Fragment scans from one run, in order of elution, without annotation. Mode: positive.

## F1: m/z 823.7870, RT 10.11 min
strong (>30%): 524.471 525.477 548.473 549.479 550.484 551.492 552.496 577.508 578.512
medium (5-30%): 522.458 523.462 526.479 547.470 576.506 579.525 806.722
weak (<5%): 575.501 580.528

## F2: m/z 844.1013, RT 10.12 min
strong (>30%): 184.074
medium (5-30%): 185.072 547.476 549.484 573.483 577.521 601.512 825.688 826.766
weak (<5%): 577.536 659.576 659.603

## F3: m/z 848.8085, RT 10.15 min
strong (>30%): 548.474 549.482 550.489 551.492 574.489 575.495 576.504 577.508 603.525 831.733
medium (5-30%): 547.471 573.486 602.521 813.721 846.047
weak (<5%): 578.521 579.523 601.518

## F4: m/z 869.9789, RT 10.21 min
strong (>30%): 184.074 573.497 587.492
medium (5-30%): 88.116 89.118 185.074 574.481 597.492 598.488 686.621 712.718 730.698 768.550 782.553 866.950

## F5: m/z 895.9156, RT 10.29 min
strong (>30%): 88.113
medium (5-30%): 89.117 184.073 712.633 836.621
weak (<5%): 892.958

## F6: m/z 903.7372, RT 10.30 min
strong (>30%): 602.520 603.525 604.530 605.539 606.541 886.778
medium (5-30%): 601.518
weak (<5%): 184.073 816.646 868.770 900.910

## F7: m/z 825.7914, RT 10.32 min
strong (>30%): 550.488 551.491 552.497 553.507
medium (5-30%): 524.473 525.473 526.478 549.485 554.510 578.520 579.522 580.525
weak (<5%): 523.463 808.734 823.119

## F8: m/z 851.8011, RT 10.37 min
strong (>30%): 552.501 576.504 577.509 578.514
medium (5-30%): 550.487 551.494 553.507 554.511 575.501 579.523 580.527
weak (<5%): 549.486 604.541 605.547 606.544 834.748

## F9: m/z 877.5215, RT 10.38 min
strong (>30%): 576.506 577.511 578.517 579.524 580.528 602.521 603.526 604.530
medium (5-30%): 575.502 601.518 605.540 606.543 860.768
weak (<5%): 264.240 265.249 842.759 859.763 874.985

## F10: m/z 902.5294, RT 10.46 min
strong (>30%): 601.515 602.520 603.529 604.537 605.539 885.780
medium (5-30%): 600.505
weak (<5%): 265.251 339.288 575.501 599.502 606.553 607.557 629.544 631.561 867.770 884.772 899.928

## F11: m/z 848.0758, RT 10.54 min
strong (>30%): 549.489 551.509 574.489 576.502 662.620 760.567
medium (5-30%): 184.075 185.074 548.456 548.480 550.492 573.445 602.520 760.592 760.615 830.713
weak (<5%): 573.478 575.511

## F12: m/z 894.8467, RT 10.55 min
strong (>30%): 894.840
medium (5-30%): 88.113 711.634
weak (<5%): 146.978 184.074 552.493 577.510 577.540 578.520 579.534 594.534 595.553 605.555 606.541 834.775 835.604 835.626 891.983

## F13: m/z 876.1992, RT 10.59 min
strong (>30%): 577.516 603.533
medium (5-30%): 575.501 579.531
weak (<5%): 265.252 605.547 859.768

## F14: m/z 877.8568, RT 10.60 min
strong (>30%): 576.504 577.515 578.518 580.534 603.531 604.535
medium (5-30%): 575.502 579.531 605.550 606.549 860.775
weak (<5%): 239.237 265.253 266.256 313.274 875.001

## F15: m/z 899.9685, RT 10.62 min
strong (>30%): 599.500 600.506 601.518 602.520 882.759
medium (5-30%): 184.071 603.533 812.685
weak (<5%): 604.520 604.545 794.668 896.896

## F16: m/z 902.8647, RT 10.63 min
strong (>30%): 601.514 603.530 605.543 885.785
medium (5-30%): 263.237 265.252 339.289 575.501 577.517 604.565 604.954 605.146 605.327 629.547 631.564 867.776 899.933
weak (<5%): 341.304

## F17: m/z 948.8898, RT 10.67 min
strong (>30%): 948.888
medium (5-30%): 88.113 102.128
weak (<5%): 89.117 601.516 603.535 629.548 631.566 649.610 913.856 928.815

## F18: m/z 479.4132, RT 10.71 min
strong (>30%): 88.113
medium (5-30%): 89.117

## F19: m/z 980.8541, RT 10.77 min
strong (>30%): 980.856
medium (5-30%): 963.830
weak (<5%): 184.073 597.489 599.502 603.528 605.545 631.565 633.590 653.544 657.585 659.594 679.569 681.584 683.591 685.608 707.593 963.721

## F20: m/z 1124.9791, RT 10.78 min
strong (>30%): 1124.974
medium (5-30%): 571.469 573.484 575.504 599.500 825.693 827.707 851.708 853.719
weak (<5%): 545.452 547.466 549.487 597.488 601.517 829.717 835.715 879.736 1107.948

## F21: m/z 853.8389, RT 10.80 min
strong (>30%): 552.506 579.533 580.537
medium (5-30%): 551.501 780.755

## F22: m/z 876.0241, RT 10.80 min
strong (>30%): 575.500 576.504 578.520 601.514 602.519 604.539
medium (5-30%): 184.072 577.520 603.533 690.650 788.612 858.764
weak (<5%): 185.076 574.488

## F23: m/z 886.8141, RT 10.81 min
strong (>30%): 184.073 587.538 589.552 869.790
medium (5-30%): 563.540 591.570 599.500 601.517 603.535
weak (<5%): 613.554 615.570 629.542 883.897

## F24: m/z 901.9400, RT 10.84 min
strong (>30%): 184.073 601.517 602.521 604.536
medium (5-30%): 185.076 603.534 884.769
weak (<5%): 600.510 898.889

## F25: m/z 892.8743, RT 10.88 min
strong (>30%): 577.517 591.533 593.548 605.549 619.564
medium (5-30%): 565.519 579.533
weak (<5%): 265.253 549.487 551.502 563.503 607.565 621.580 633.581 647.595 875.804 889.978

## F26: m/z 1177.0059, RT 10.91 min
strong (>30%): 879.740 1177.009
medium (5-30%): 597.486 599.503 601.518 877.722
weak (<5%): 549.487 575.500 577.518 603.533 853.724 855.742 861.730 881.758 903.742 905.760 1159.053 1159.980

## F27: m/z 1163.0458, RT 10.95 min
strong (>30%): 1145.029
medium (5-30%): 614.621 632.631
weak (<5%): 264.269 650.639 794.682 882.750 1157.968

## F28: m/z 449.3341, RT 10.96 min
strong (>30%): 59.064 449.333
medium (5-30%): 88.114 102.132
weak (<5%): 84.080 102.125

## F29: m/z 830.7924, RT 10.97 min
strong (>30%): 689.641
medium (5-30%): 184.073 531.521 533.535 535.545 557.526 559.550 574.495 650.638 668.647 715.657 729.547 812.691 813.772
weak (<5%): 573.499 632.629 757.742 813.637

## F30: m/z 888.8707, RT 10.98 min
strong (>30%): 589.554 591.569
medium (5-30%): 601.518 603.531 615.570 617.586 871.809
weak (<5%): 561.522 573.484 575.502 587.539 643.600

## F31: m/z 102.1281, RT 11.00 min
strong (>30%): 60.048 60.084 102.129
medium (5-30%): 58.069 74.098
weak (<5%): 53.007 57.074 72.083

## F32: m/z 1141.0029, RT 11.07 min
strong (>30%): 502.289 503.293 504.296 753.554 754.560 841.727 867.740
medium (5-30%): 459.248 460.251 575.503 577.520 585.487 587.500 601.520 752.558 843.742 855.741 869.753

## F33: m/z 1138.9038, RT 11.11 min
strong (>30%): 502.287 752.553 1138.905
weak (<5%): 339.286 414.271 459.245

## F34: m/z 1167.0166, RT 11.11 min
strong (>30%): 1167.019
medium (5-30%): 867.739 869.757 881.760 893.754
weak (<5%): 502.287 577.514 585.478 587.502 589.523 599.506 601.522 603.532 613.518 851.743 879.732 895.755 895.781

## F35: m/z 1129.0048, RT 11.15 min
strong (>30%): 855.743 1129.005
medium (5-30%): 573.485 575.501 577.517 599.499 601.517 829.719
weak (<5%): 261.221 547.475 549.490 551.505 603.530 827.710 831.744 837.729 857.749 1111.977

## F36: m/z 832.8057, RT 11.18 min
strong (>30%): 535.544 559.545 717.673 832.809
medium (5-30%): 184.074 561.557 647.587 691.650 774.603
weak (<5%): 533.531 589.568 659.599 670.650 731.568 745.479 774.625 814.688 815.652

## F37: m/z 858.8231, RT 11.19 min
strong (>30%): 184.074 561.560 858.817
medium (5-30%): 559.546 587.583 841.807
weak (<5%): 563.569 585.560 673.602 717.673 855.873 855.952

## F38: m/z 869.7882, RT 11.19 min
strong (>30%): 869.796
weak (<5%): 184.072 581.549 730.737 782.559 784.589 796.778 810.584 854.811 867.016

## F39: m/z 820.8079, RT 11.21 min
strong (>30%): 547.542 820.803
medium (5-30%): 521.459 521.527 523.466 547.473 549.483 549.559 561.555 575.504 575.571 762.589
weak (<5%): 184.075 505.503 535.535 577.519 803.757 803.812

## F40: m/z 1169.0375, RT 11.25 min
strong (>30%): 1169.039
medium (5-30%): 601.516 613.518 615.531 869.752 871.775 895.768
weak (<5%): 575.503 577.523 587.500 589.520 591.537 599.503 603.535 851.749 881.761 897.793 1152.015

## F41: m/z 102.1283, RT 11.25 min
strong (>30%): 60.048 60.084 102.129
medium (5-30%): 58.068 74.098
weak (<5%): 53.005 57.073 59.900 72.084

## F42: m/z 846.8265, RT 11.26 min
strong (>30%): 184.072 547.470 549.485 549.558 573.486 573.559 575.501 661.609 846.820
medium (5-30%): 185.076 547.541 575.570 601.514 788.612 829.720
weak (<5%): 561.554 603.534 844.034

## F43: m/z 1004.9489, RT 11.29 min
strong (>30%): 1004.956
medium (5-30%): 88.113 853.856 863.644 873.703 873.745 881.861 922.717 922.761
weak (<5%): 184.069 605.537 821.745 854.838 872.725 881.917 922.833

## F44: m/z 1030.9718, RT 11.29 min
strong (>30%): 1030.967
medium (5-30%): 88.113
weak (<5%): 59.064 184.071 935.569 953.589 970.672 970.703 1012.979 1027.710

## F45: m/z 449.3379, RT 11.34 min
strong (>30%): 59.063 449.339
weak (<5%): 88.111 102.128 348.178 350.339 366.184 367.180 368.336 389.150 389.196 414.939

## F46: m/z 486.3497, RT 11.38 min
strong (>30%): 88.114 486.349
medium (5-30%): 321.212 322.209 399.251 427.326 443.272 456.831
weak (<5%): 59.061 59.069 102.128 339.299 455.835 469.213

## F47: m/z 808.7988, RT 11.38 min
strong (>30%): 535.542 790.651 808.804
medium (5-30%): 184.072 262.245 264.267 392.300 417.326 549.482 563.569 610.582 625.512 625.541 628.605 646.609 688.637 693.654 693.668

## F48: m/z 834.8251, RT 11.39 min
strong (>30%): 535.540 561.560 834.822
medium (5-30%): 563.575
weak (<5%): 184.073 519.510 535.458 561.491 563.490 589.585 661.601 747.467 747.488 832.020

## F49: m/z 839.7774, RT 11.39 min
strong (>30%): 766.737
medium (5-30%): 184.074 634.579 656.578 656.625 762.499 762.525 774.530 780.549 780.630 837.160

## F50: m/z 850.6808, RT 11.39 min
strong (>30%): 551.498 577.517 850.669
weak (<5%): 549.479 550.500 550.568 575.495 576.504 576.577 577.574 578.508 579.531

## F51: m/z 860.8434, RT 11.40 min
strong (>30%): 561.559 563.574 860.835
medium (5-30%): 587.574 589.587 675.625
weak (<5%): 184.073 185.075 533.526 559.542 561.489 563.498 575.505 587.499 601.517 661.606 843.822 853.848

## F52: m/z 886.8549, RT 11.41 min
strong (>30%): 589.591 886.858
medium (5-30%): 184.073 587.574 869.830
weak (<5%): 559.549 587.503 589.516 601.526 615.595

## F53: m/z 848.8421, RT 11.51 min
strong (>30%): 549.487 575.503 577.517
medium (5-30%): 549.558 551.503 575.574 577.589 603.533 663.620 761.589
weak (<5%): 184.072 533.529 576.506 831.745

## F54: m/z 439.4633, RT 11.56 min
strong (>30%): 88.113 439.459
medium (5-30%): 102.129 338.202 338.267 341.290 351.336 352.244 352.345 352.364 357.199 379.168 379.183 421.191
weak (<5%): 89.119 296.194 296.205 338.219

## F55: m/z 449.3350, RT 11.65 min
strong (>30%): 59.063 449.340
weak (<5%): 88.115 102.128

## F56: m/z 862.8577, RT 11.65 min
strong (>30%): 563.576 589.590 591.606 862.856
medium (5-30%): 533.532 563.503 589.523 761.588
weak (<5%): 519.511 547.546 561.557 575.503 575.569 577.516 577.584 603.529 677.629 689.651

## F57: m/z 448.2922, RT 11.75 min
strong (>30%): 88.114 448.296
medium (5-30%): 102.128 149.023 367.336 385.351 413.283 413.300 413.342
weak (<5%): 150.026 327.957 336.903 344.027 347.187 361.237 378.908 388.005 431.312

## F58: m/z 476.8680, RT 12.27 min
strong (>30%): 88.112 269.032 321.211 398.852 416.914 416.991
medium (5-30%): 133.095 133.978 181.031 221.087 244.873 262.952 263.023 313.026 340.936 345.098 348.003 356.922

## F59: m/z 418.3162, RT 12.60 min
strong (>30%): 88.113 401.337 418.310
medium (5-30%): 102.130 365.326 383.277 383.322
weak (<5%): 175.110 257.199 315.013 335.197 336.147 358.187 365.264 383.204 399.972 401.199 401.259

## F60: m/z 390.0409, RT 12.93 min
strong (>30%): 88.114 294.916 355.287
medium (5-30%): 102.127 269.978 271.937 276.897 329.863 329.904 329.962 330.185 346.014 348.983 349.060 355.069 373.224 373.303 373.319

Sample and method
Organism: Mus musculus
Run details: health: control; material: sciatic nerve; genotype: db/m; enos background: +/+
Project: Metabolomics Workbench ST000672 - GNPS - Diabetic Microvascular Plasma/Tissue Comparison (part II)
